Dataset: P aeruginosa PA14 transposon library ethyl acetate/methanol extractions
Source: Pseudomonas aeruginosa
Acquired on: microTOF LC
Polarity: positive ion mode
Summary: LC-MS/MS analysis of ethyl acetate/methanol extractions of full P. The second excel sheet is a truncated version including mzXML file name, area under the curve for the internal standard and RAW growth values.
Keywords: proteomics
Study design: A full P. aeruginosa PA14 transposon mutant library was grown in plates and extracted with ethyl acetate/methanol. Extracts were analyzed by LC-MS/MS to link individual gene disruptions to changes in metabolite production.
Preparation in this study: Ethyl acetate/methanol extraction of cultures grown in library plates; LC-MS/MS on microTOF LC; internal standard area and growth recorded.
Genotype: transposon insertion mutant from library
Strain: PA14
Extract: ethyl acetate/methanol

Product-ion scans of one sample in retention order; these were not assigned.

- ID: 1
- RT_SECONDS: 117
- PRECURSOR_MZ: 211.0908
| m/z | Relative (%) |
| :-: | :-: |
| 168.067 | 100 |
| 197.070 | 96 |
| 198.076 | 35 |
| 196.062 | 30 |
| 179.061 | 28 |
| 183.091 | 16 |
| 180.069 | 12 |
| 184.090 | 10 |
| 167.059 | 10 |
| 60.044 | 7 |

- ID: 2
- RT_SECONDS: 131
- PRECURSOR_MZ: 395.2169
| m/z | Relative (%) |
| :-: | :-: |
| 266.122 | 100 |
| 155.091 | 70 |
| 110.069 | 61 |
| 217.119 | 47 |
| 249.094 | 24 |
| 300.155 | 20 |
| 314.178 | 16 |
| 363.172 | 15 |
| 276.159 | 14 |
| 339.195 | 14 |

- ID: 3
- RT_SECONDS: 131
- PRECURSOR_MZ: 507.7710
| m/z | Relative (%) |
| :-: | :-: |
| 217.117 | 100 |
| 314.173 | 81 |
| 363.177 | 57 |
| 266.128 | 39 |
| 246.128 | 34 |
| 235.119 | 31 |
| 474.208 | 28 |
| 110.072 | 24 |
| 249.091 | 24 |
| 473.227 | 23 |

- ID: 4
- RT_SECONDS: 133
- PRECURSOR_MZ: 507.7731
| m/z | Relative (%) |
| :-: | :-: |
| 217.118 | 100 |
| 314.167 | 48 |
| 474.208 | 39 |
| 209.092 | 31 |
| 191.080 | 31 |
| 110.070 | 31 |
| 346.151 | 27 |
| 266.119 | 26 |
| 315.169 | 26 |
| 287.163 | 25 |

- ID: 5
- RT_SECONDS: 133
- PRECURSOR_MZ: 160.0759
| m/z | Relative (%) |
| :-: | :-: |
| 115.051 | 100 |
| 117.052 | 90 |
| 95.042 | 59 |
| 118.937 | 51 |
| 91.058 | 46 |
| 92.058 | 46 |
| 130.072 | 46 |
| 133.077 | 46 |
| 131.077 | 35 |
| 118.070 | 33 |

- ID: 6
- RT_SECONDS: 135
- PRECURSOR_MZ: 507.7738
| m/z | Relative (%) |
| :-: | :-: |
| 217.119 | 100 |
| 363.174 | 40 |
| 266.123 | 36 |
| 474.208 | 34 |
| 314.172 | 28 |
| 208.110 | 23 |
| 235.118 | 21 |
| 110.072 | 20 |
| 209.095 | 20 |
| 191.081 | 20 |

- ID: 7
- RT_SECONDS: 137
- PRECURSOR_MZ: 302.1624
| m/z | Relative (%) |
| :-: | :-: |
| 169.133 | 100 |
| 244.126 | 72 |
| 233.126 | 70 |
| 136.077 | 64 |
| 70.063 | 62 |
| 84.043 | 37 |
| 227.099 | 34 |
| 130.054 | 33 |
| 197.131 | 32 |
| 147.078 | 26 |

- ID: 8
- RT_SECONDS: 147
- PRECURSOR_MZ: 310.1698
| m/z | Relative (%) |
| :-: | :-: |
| 244.165 | 100 |
| 217.130 | 77 |
| 147.112 | 41 |
| 120.081 | 34 |
| 245.168 | 28 |
| 70.063 | 25 |
| 84.080 | 22 |
| 130.081 | 19 |
| 226.159 | 18 |
| 300.167 | 16 |

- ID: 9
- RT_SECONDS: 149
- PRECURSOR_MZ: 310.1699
| m/z | Relative (%) |
| :-: | :-: |
| 244.167 | 100 |
| 217.133 | 69 |
| 70.061 | 42 |
| 120.078 | 41 |
| 147.112 | 39 |
| 130.089 | 30 |
| 218.137 | 29 |
| 84.078 | 25 |
| 104.052 | 22 |
| 245.157 | 18 |

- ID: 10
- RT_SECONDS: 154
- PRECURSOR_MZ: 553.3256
| m/z | Relative (%) |
| :-: | :-: |
| 229.153 | 100 |
| 230.117 | 57 |
| 212.102 | 45 |
| 309.149 | 32 |
| 325.184 | 30 |
| 211.143 | 27 |
| 440.248 | 25 |
| 326.166 | 23 |
| 343.190 | 21 |
| 183.153 | 18 |

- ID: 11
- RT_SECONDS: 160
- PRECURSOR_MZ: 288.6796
| m/z | Relative (%) |
| :-: | :-: |
| 110.071 | 100 |
| 178.134 | 74 |
| 223.153 | 57 |
| 70.061 | 27 |
| 251.148 | 25 |
| 179.137 | 23 |
| 206.132 | 22 |
| 112.081 | 16 |
| 87.094 | 14 |
| 71.079 | 13 |

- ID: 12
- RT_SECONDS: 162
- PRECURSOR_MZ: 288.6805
| m/z | Relative (%) |
| :-: | :-: |
| 110.071 | 100 |
| 178.131 | 73 |
| 223.159 | 41 |
| 251.152 | 40 |
| 70.061 | 18 |
| 116.068 | 16 |
| 179.136 | 13 |
| 206.130 | 13 |
| 111.071 | 10 |
| 202.109 | 10 |

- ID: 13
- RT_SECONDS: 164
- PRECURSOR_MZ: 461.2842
| m/z | Relative (%) |
| :-: | :-: |
| 263.134 | 100 |
| 360.191 | 43 |
| 169.128 | 17 |
| 197.124 | 16 |
| 361.192 | 14 |
| 264.136 | 13 |
| 98.061 | 11 |
| 251.138 | 10 |
| 223.155 | 8 |
| 365.225 | 7 |

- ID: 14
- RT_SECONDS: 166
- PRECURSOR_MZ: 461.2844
| m/z | Relative (%) |
| :-: | :-: |
| 263.140 | 100 |
| 360.190 | 69 |
| 361.193 | 38 |
| 169.132 | 33 |
| 197.130 | 19 |
| 229.156 | 16 |
| 205.138 | 14 |
| 362.198 | 12 |
| 198.124 | 10 |
| 278.087 | 10 |

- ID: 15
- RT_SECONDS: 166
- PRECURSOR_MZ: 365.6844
| m/z | Relative (%) |
| :-: | :-: |
| 167.083 | 100 |
| 244.168 | 47 |
| 217.135 | 30 |
| 168.082 | 28 |
| 147.113 | 21 |
| 70.065 | 15 |
| 257.092 | 13 |
| 221.122 | 13 |
| 360.199 | 11 |
| 258.115 | 10 |

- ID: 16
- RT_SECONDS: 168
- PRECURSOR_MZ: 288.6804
| m/z | Relative (%) |
| :-: | :-: |
| 110.071 | 100 |
| 223.151 | 52 |
| 178.130 | 50 |
| 251.150 | 23 |
| 86.095 | 12 |
| 70.061 | 11 |
| 143.098 | 9 |
| 111.084 | 9 |
| 112.027 | 8 |
| 93.046 | 8 |

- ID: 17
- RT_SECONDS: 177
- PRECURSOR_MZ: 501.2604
| m/z | Relative (%) |
| :-: | :-: |
| 230.114 | 100 |
| 261.123 | 34 |
| 233.129 | 32 |
| 252.134 | 25 |
| 183.152 | 22 |
| 245.125 | 21 |
| 337.220 | 19 |
| 70.063 | 14 |
| 155.080 | 13 |
| 213.090 | 13 |

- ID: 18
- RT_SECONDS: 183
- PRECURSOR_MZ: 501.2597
| m/z | Relative (%) |
| :-: | :-: |
| 230.112 | 100 |
| 183.150 | 74 |
| 261.124 | 39 |
| 155.080 | 36 |
| 252.136 | 34 |
| 231.113 | 33 |
| 337.223 | 32 |
| 213.086 | 26 |
| 136.075 | 26 |
| 240.165 | 24 |

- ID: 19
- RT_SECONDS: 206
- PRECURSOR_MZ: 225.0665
| m/z | Relative (%) |
| :-: | :-: |
| 179.060 | 100 |
| 225.063 | 40 |
| 207.058 | 36 |
| 180.059 | 21 |
| 197.075 | 17 |
| 208.057 | 17 |
| 152.050 | 17 |
| 170.064 | 14 |
| 171.052 | 12 |
| 129.049 | 10 |

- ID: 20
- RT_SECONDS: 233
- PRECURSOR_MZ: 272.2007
| m/z | Relative (%) |
| :-: | :-: |
| 272.197 | 100 |
| 159.065 | 32 |
| 172.074 | 25 |
| 270.189 | 17 |
| 184.075 | 16 |
| 186.087 | 13 |
| 210.994 | 13 |
| 160.089 | 8 |
| 188.080 | 8 |
| 169.083 | 8 |

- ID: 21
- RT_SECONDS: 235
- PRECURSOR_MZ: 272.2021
| m/z | Relative (%) |
| :-: | :-: |
| 272.199 | 100 |
| 159.066 | 34 |
| 270.188 | 32 |
| 172.073 | 21 |
| 184.075 | 17 |
| 186.092 | 10 |
| 187.102 | 9 |
| 175.061 | 9 |
| 183.062 | 8 |
| 160.084 | 8 |

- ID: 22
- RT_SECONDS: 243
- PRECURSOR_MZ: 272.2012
| m/z | Relative (%) |
| :-: | :-: |
| 272.199 | 100 |
| 159.068 | 43 |
| 270.186 | 20 |
| 184.076 | 18 |
| 172.076 | 15 |
| 173.085 | 11 |
| 186.092 | 11 |
| 160.070 | 9 |
| 185.090 | 6 |
| 199.094 | 5 |

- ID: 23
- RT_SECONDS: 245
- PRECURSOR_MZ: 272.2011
| m/z | Relative (%) |
| :-: | :-: |
| 272.200 | 100 |
| 159.069 | 48 |
| 270.185 | 34 |
| 185.084 | 23 |
| 172.073 | 18 |
| 184.074 | 18 |
| 198.091 | 11 |
| 102.084 | 7 |
| 168.080 | 6 |
| 173.082 | 6 |

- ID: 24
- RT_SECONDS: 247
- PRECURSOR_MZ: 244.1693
| m/z | Relative (%) |
| :-: | :-: |
| 159.066 | 100 |
| 186.054 | 49 |
| 160.065 | 23 |
| 172.070 | 21 |
| 201.068 | 21 |
| 130.072 | 18 |
| 161.074 | 15 |
| 214.107 | 13 |
| 173.077 | 13 |

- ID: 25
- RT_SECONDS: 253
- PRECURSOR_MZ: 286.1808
| m/z | Relative (%) |
| :-: | :-: |
| 286.178 | 100 |
| 184.073 | 48 |
| 159.068 | 36 |
| 188.072 | 34 |
| 198.092 | 28 |
| 199.094 | 28 |
| 240.151 | 21 |
| 175.059 | 20 |
| 162.057 | 19 |
| 212.107 | 13 |

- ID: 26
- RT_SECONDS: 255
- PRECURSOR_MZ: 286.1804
| m/z | Relative (%) |
| :-: | :-: |
| 286.183 | 100 |
| 198.092 | 57 |
| 199.094 | 45 |
| 183.064 | 37 |
| 158.061 | 36 |
| 159.068 | 35 |
| 175.059 | 30 |
| 188.072 | 23 |
| 173.077 | 22 |
| 186.082 | 22 |

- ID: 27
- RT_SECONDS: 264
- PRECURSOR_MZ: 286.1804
| m/z | Relative (%) |
| :-: | :-: |
| 286.178 | 100 |
| 198.091 | 89 |
| 159.066 | 88 |
| 184.074 | 59 |
| 172.075 | 27 |
| 175.064 | 23 |
| 158.063 | 19 |
| 176.064 | 17 |
| 130.063 | 16 |
| 186.058 | 15 |

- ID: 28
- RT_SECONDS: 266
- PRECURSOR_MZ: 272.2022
| m/z | Relative (%) |
| :-: | :-: |
| 272.201 | 100 |
| 159.067 | 47 |
| 270.185 | 44 |
| 184.075 | 27 |
| 185.082 | 20 |
| 172.076 | 18 |
| 186.087 | 7 |
| 160.072 | 6 |
| 168.080 | 6 |
| 173.081 | 4 |

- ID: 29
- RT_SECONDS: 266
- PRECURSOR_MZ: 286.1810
| m/z | Relative (%) |
| :-: | :-: |
| 286.182 | 100 |
| 172.072 | 54 |
| 159.069 | 51 |
| 184.075 | 45 |
| 175.063 | 41 |
| 198.091 | 35 |
| 162.056 | 28 |
| 158.056 | 22 |
| 160.069 | 16 |
| 212.108 | 15 |

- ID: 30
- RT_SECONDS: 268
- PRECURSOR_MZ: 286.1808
| m/z | Relative (%) |
| :-: | :-: |
| 286.180 | 100 |
| 159.068 | 80 |
| 172.074 | 44 |
| 184.074 | 35 |
| 175.060 | 34 |
| 198.092 | 34 |
| 162.053 | 32 |
| 158.058 | 18 |
| 174.051 | 12 |
| 240.135 | 11 |

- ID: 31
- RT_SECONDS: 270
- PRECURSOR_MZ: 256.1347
| m/z | Relative (%) |
| :-: | :-: |
| 186.056 | 100 |
| 174.052 | 24 |
| 146.058 | 19 |
| 175.061 | 19 |
| 187.058 | 15 |
| 202.082 | 14 |
| 154.066 | 10 |
| 170.063 | 9 |
| 147.066 | 8 |
| 158.058 | 8 |

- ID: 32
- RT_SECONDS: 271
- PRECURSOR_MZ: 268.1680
| m/z | Relative (%) |
| :-: | :-: |
| 184.075 | 100 |
| 185.082 | 76 |
| 159.068 | 37 |
| 172.076 | 20 |
| 186.087 | 18 |
| 168.080 | 15 |
| 198.093 | 13 |
| 173.081 | 11 |
| 158.058 | 6 |
| 160.074 | 4 |

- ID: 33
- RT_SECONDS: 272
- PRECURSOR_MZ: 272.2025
| m/z | Relative (%) |
| :-: | :-: |
| 272.201 | 100 |
| 159.067 | 46 |
| 270.185 | 38 |
| 184.075 | 26 |
| 172.076 | 17 |
| 185.081 | 11 |
| 160.071 | 8 |
| 186.089 | 6 |
| 173.080 | 4 |
| 198.089 | 4 |

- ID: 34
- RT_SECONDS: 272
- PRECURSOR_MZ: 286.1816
| m/z | Relative (%) |
| :-: | :-: |
| 286.179 | 100 |
| 184.074 | 55 |
| 198.090 | 54 |
| 159.069 | 51 |
| 172.075 | 28 |
| 162.053 | 24 |
| 186.084 | 16 |
| 175.062 | 15 |
| 158.060 | 12 |
| 199.094 | 11 |

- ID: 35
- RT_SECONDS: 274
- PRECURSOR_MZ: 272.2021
| m/z | Relative (%) |
| :-: | :-: |
| 272.201 | 100 |
| 270.185 | 41 |
| 159.068 | 39 |
| 172.075 | 22 |
| 184.075 | 20 |
| 185.082 | 12 |
| 186.088 | 6 |
| 160.070 | 5 |
| 175.060 | 4 |
| 168.081 | 4 |

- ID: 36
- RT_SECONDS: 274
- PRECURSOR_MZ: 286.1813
| m/z | Relative (%) |
| :-: | :-: |
| 286.179 | 100 |
| 159.067 | 87 |
| 198.089 | 54 |
| 184.074 | 30 |
| 172.074 | 28 |
| 175.062 | 22 |
| 186.080 | 20 |
| 158.058 | 15 |
| 162.052 | 15 |
| 212.105 | 15 |

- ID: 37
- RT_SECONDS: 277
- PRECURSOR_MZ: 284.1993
| m/z | Relative (%) |
| :-: | :-: |
| 198.094 | 100 |
| 159.067 | 94 |
| 284.201 | 65 |
| 172.074 | 47 |
| 184.072 | 38 |
| 174.051 | 37 |
| 175.061 | 29 |
| 185.085 | 27 |
| 158.061 | 23 |
| 176.067 | 19 |

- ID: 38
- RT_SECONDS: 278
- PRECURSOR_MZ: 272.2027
| m/z | Relative (%) |
| :-: | :-: |
| 272.202 | 100 |
| 159.068 | 40 |
| 270.186 | 38 |
| 184.076 | 23 |
| 172.075 | 18 |
| 185.083 | 15 |
| 186.089 | 6 |
| 160.072 | 4 |
| 173.081 | 4 |
| 168.079 | 3 |

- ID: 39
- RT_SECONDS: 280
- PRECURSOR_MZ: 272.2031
| m/z | Relative (%) |
| :-: | :-: |
| 272.202 | 100 |
| 159.068 | 39 |
| 270.186 | 25 |
| 172.075 | 20 |
| 184.076 | 16 |
| 185.082 | 10 |
| 160.071 | 5 |
| 186.088 | 4 |
| 173.081 | 4 |
| 168.079 | 3 |

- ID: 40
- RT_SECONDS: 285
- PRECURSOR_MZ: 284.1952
| m/z | Relative (%) |
| :-: | :-: |
| 175.060 | 100 |
| 146.060 | 79 |
| 186.053 | 72 |
| 184.078 | 47 |
| 183.064 | 40 |
| 202.086 | 33 |
| 176.075 | 30 |
| 174.051 | 28 |
| 130.065 | 24 |
| 168.082 | 23 |

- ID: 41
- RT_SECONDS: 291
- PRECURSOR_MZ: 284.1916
| m/z | Relative (%) |
| :-: | :-: |
| 186.055 | 100 |
| 184.072 | 42 |
| 175.061 | 42 |
| 188.072 | 27 |
| 146.057 | 22 |
| 162.049 | 17 |
| 185.085 | 16 |
| 160.070 | 15 |
| 159.072 | 11 |
| 201.081 | 10 |

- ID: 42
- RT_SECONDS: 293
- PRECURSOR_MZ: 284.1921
| m/z | Relative (%) |
| :-: | :-: |
| 186.054 | 100 |
| 175.065 | 36 |
| 188.070 | 36 |
| 146.056 | 29 |
| 184.075 | 24 |
| 202.088 | 21 |
| 159.067 | 18 |
| 172.074 | 17 |
| 185.079 | 15 |
| 187.057 | 10 |

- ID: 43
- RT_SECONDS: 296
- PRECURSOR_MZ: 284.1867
| m/z | Relative (%) |
| :-: | :-: |
| 186.053 | 100 |
| 175.060 | 37 |
| 184.075 | 20 |
| 172.072 | 16 |
| 146.058 | 15 |
| 200.068 | 14 |
| 159.067 | 12 |
| 214.080 | 10 |
| 187.059 | 9 |
| 185.077 | 8 |

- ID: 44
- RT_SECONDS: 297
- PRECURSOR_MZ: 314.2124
| m/z | Relative (%) |
| :-: | :-: |
| 314.208 | 100 |
| 159.069 | 31 |
| 175.061 | 30 |
| 184.076 | 21 |
| 312.228 | 20 |
| 172.074 | 16 |
| 216.101 | 13 |
| 176.065 | 12 |
| 185.082 | 11 |
| 158.059 | 11 |

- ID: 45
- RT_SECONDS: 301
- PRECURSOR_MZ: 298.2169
| m/z | Relative (%) |
| :-: | :-: |
| 298.214 | 100 |
| 184.076 | 31 |
| 172.073 | 31 |
| 159.069 | 27 |
| 186.087 | 15 |
| 173.080 | 15 |
| 210.090 | 13 |
| 296.200 | 13 |
| 198.088 | 7 |
| 146.056 | 6 |

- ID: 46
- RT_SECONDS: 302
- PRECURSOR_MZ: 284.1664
| m/z | Relative (%) |
| :-: | :-: |
| 186.054 | 100 |
| 175.061 | 43 |
| 188.071 | 42 |
| 174.054 | 22 |
| 187.052 | 18 |
| 146.055 | 15 |
| 189.071 | 14 |
| 198.095 | 14 |
| 171.070 | 11 |
| 130.065 | 11 |

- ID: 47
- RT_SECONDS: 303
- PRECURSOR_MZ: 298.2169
| m/z | Relative (%) |
| :-: | :-: |
| 298.216 | 100 |
| 184.075 | 43 |
| 159.068 | 33 |
| 172.076 | 32 |
| 185.082 | 22 |
| 296.199 | 12 |
| 173.085 | 11 |
| 168.082 | 9 |
| 186.088 | 9 |
| 210.086 | 6 |

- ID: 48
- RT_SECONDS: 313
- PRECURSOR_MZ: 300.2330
| m/z | Relative (%) |
| :-: | :-: |
| 300.231 | 100 |
| 298.215 | 39 |
| 172.075 | 24 |
| 159.067 | 23 |
| 184.074 | 17 |
| 185.083 | 10 |
| 186.092 | 6 |
| 160.070 | 4 |
| 173.081 | 3 |
| 198.092 | 2 |

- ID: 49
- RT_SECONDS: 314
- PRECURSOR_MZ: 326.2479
| m/z | Relative (%) |
| :-: | :-: |
| 326.246 | 100 |
| 324.232 | 46 |
| 198.090 | 35 |
| 172.064 | 30 |
| 146.028 | 22 |
| 184.072 | 21 |
| 190.033 | 20 |
| 159.073 | 16 |
| 257.173 | 11 |
| 160.069 | 10 |

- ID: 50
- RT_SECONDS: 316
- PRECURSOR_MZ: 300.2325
| m/z | Relative (%) |
| :-: | :-: |
| 300.229 | 100 |
| 159.068 | 27 |
| 298.215 | 26 |
| 184.072 | 10 |
| 185.083 | 9 |
| 172.076 | 8 |
| 198.094 | 4 |
| 173.082 | 4 |
| 186.098 | 4 |
| 168.082 | 3 |

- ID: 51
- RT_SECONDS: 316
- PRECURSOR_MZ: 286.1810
| m/z | Relative (%) |
| :-: | :-: |
| 286.177 | 100 |
| 175.064 | 61 |
| 186.055 | 45 |
| 188.069 | 42 |
| 184.072 | 20 |
| 158.063 | 18 |
| 146.057 | 15 |
| 247.137 | 13 |
| 130.065 | 13 |
| 174.056 | 13 |

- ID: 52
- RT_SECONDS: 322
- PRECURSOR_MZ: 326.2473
| m/z | Relative (%) |
| :-: | :-: |
| 326.246 | 100 |
| 324.230 | 57 |
| 159.067 | 32 |
| 172.077 | 31 |
| 184.075 | 23 |
| 160.074 | 23 |
| 198.092 | 20 |
| 173.078 | 11 |
| 191.033 | 7 |
| 211.097 | 7 |

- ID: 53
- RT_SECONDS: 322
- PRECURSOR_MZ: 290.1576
| m/z | Relative (%) |
| :-: | :-: |
| 288.196 | 100 |
| 175.062 | 28 |
| 176.065 | 13 |
| 147.074 | 11 |
| 221.056 | 11 |
| 287.185 | 11 |
| 120.045 | 9 |
| 142.998 | 9 |
| 243.112 | 9 |
| 71.046 | 8 |

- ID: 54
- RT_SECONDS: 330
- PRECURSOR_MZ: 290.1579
| m/z | Relative (%) |
| :-: | :-: |
| 288.194 | 100 |
| 175.062 | 28 |
| 263.107 | 17 |
| 159.067 | 12 |
| 202.082 | 10 |
| 131.063 | 10 |
| 159.002 | 9 |
| 264.099 | 9 |
| 246.102 | 8 |
| 161.075 | 7 |

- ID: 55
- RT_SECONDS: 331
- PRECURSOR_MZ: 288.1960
| m/z | Relative (%) |
| :-: | :-: |
| 288.193 | 100 |
| 175.061 | 59 |
| 286.181 | 58 |
| 159.061 | 36 |
| 186.055 | 28 |
| 184.071 | 24 |
| 146.058 | 20 |
| 185.076 | 16 |
| 132.042 | 15 |
| 188.071 | 14 |

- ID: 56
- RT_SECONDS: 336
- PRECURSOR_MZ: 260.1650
| m/z | Relative (%) |
| :-: | :-: |
| 260.169 | 100 |
| 175.066 | 56 |
| 189.070 | 18 |
| 188.068 | 13 |
| 147.075 | 10 |
| 172.060 | 9 |
| 130.058 | 8 |
| 187.059 | 7 |
| 146.056 | 6 |
| 258.136 | 6 |

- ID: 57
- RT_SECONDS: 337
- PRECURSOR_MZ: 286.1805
| m/z | Relative (%) |
| :-: | :-: |
| 186.053 | 100 |
| 175.064 | 73 |
| 159.067 | 36 |
| 198.088 | 33 |
| 241.158 | 23 |
| 177.069 | 22 |
| 202.092 | 20 |
| 147.067 | 18 |
| 162.047 | 18 |
| 184.072 | 17 |

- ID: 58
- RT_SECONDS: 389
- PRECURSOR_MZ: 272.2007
| m/z | Relative (%) |
| :-: | :-: |
| 272.201 | 100 |
| 270.184 | 42 |
| 185.077 | 23 |
| 172.075 | 19 |
| 184.073 | 18 |
| 159.068 | 18 |
| 173.080 | 11 |
| 186.086 | 10 |
| 130.068 | 7 |
| 174.093 | 7 |

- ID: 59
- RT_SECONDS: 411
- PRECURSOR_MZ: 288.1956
| m/z | Relative (%) |
| :-: | :-: |
| 288.192 | 100 |
| 286.183 | 37 |
| 175.061 | 36 |
| 186.058 | 22 |
| 189.078 | 15 |
| 176.070 | 13 |
| 236.136 | 11 |
| 159.072 | 11 |
| 185.077 | 9 |
| 198.094 | 8 |

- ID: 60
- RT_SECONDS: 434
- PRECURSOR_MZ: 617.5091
| m/z | Relative (%) |
| :-: | :-: |
| 617.502 | 100 |
| 615.491 | 22 |
| 318.272 | 14 |
| 277.216 | 13 |
| 340.280 | 11 |
| 322.333 | 10 |
| 333.250 | 9 |
| 289.187 | 8 |
| 313.277 | 8 |
| 614.468 | 5 |

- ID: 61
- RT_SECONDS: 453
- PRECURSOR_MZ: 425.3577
| m/z | Relative (%) |
| :-: | :-: |
| 423.322 | 100 |
| 425.353 | 16 |
| 365.253 | 7 |
| 407.284 | 6 |
| 313.300 | 6 |
| 409.302 | 6 |
| 191.179 | 5 |
| 177.160 | 5 |
| 377.248 | 4 |
| 235.226 | 4 |

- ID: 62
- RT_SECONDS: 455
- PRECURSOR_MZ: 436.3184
| m/z | Relative (%) |
| :-: | :-: |
| 436.317 | 100 |
| 380.260 | 17 |
| 406.274 | 5 |
| 420.294 | 4 |
| 421.290 | 4 |
| 352.224 | 3 |
| 156.091 | 3 |
| 378.265 | 3 |

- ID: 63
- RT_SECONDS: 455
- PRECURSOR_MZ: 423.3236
| m/z | Relative (%) |
| :-: | :-: |
| 423.323 | 100 |
| 407.303 | 14 |
| 408.297 | 8 |
| 123.117 | 5 |
| 309.183 | 5 |
| 393.270 | 5 |
| 421.347 | 4 |
| 305.152 | 4 |
| 205.185 | 4 |
| 340.363 | 4 |

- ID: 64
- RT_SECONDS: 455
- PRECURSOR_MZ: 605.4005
| m/z | Relative (%) |
| :-: | :-: |
| 605.404 | 100 |
| 225.075 | 62 |
| 545.372 | 24 |
| 179.062 | 13 |
| 433.228 | 12 |
| 603.450 | 12 |
| 493.265 | 11 |
| 133.063 | 11 |
| 208.062 | 10 |
| 189.046 | 10 |

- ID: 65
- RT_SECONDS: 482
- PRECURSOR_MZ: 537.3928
| m/z | Relative (%) |
| :-: | :-: |
| 537.399 | 100 |
| 123.117 | 11 |
| 373.186 | 10 |
| 371.206 | 9 |
| 111.071 | 6 |

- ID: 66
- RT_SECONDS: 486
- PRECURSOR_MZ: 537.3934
| m/z | Relative (%) |
| :-: | :-: |
| 537.397 | 100 |
| 469.359 | 8 |
| 336.237 | 8 |
| 311.263 | 6 |
| 535.386 | 6 |
| 81.075 | 5 |

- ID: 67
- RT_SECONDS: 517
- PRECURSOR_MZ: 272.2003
| m/z | Relative (%) |
| :-: | :-: |
| 272.200 | 100 |
| 270.184 | 64 |
| 184.074 | 32 |
| 159.065 | 31 |
| 186.091 | 20 |
| 185.081 | 19 |
| 172.076 | 11 |
| 144.045 | 10 |
| 188.877 | 10 |
| 160.065 | 6 |
